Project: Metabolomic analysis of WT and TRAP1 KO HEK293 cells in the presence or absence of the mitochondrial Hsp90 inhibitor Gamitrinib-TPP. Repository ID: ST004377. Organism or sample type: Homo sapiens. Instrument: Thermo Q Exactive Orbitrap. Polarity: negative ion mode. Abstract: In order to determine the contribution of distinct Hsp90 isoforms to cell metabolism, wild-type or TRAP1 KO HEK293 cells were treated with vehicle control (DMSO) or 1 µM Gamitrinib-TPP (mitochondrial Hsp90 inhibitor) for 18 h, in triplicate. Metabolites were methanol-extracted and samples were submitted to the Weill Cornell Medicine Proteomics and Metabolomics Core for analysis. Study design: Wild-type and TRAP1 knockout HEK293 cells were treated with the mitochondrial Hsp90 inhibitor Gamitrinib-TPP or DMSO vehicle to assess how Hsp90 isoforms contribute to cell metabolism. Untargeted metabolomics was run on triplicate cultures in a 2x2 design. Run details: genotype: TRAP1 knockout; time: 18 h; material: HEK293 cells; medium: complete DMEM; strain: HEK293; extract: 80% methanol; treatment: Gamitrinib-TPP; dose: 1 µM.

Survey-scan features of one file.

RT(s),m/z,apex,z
596,152.002,3.5e4,-
596,383.065,3.1e4,-
596,141.061,2.9e4,-
596,134.025,2.8e4,-
596,298.990,2.7e4,-
596,124.007,2.3e4,-
596,174.041,2.3e4,-
597,285.083,1.6e5,-
597,403.083,1.4e5,-
597,179.064,1.2e5,-
597,215.041,1.1e5,-
597,171.027,1.1e5,-
597,258.982,5.8e4,-
597,449.108,4.9e4,-
597,419.058,3.9e4,-
597,352.105,3.2e4,-
597,215.050,3.0e4,-
599,222.044,9.6e4,-
599,235.020,6.4e4,-
599,150.049,5.3e4,-
599,402.107,5.0e4,-
599,211.040,4.6e4,-
599,293.010,4.4e4,-
599,201.077,2.7e4,-
599,231.088,2.3e4,-
599,339.200,2.3e4,-
600,217.036,2.3e5,-
600,360.087,1.6e5,-
600,277.033,1.1e5,-
600,141.023,8.4e4,-
600,226.065,4.5e4,-
600,132.947,3.3e4,-
600,151.026,3.1e4,-
601,268.067,3.1e4,-
601,117.031,3.0e4,-
601,311.099,2.9e4,-
601,113.020,2.7e4,-
601,93.029,2.6e4,-
601,137.941,2.6e4,-
601,140.974,2.3e4,-
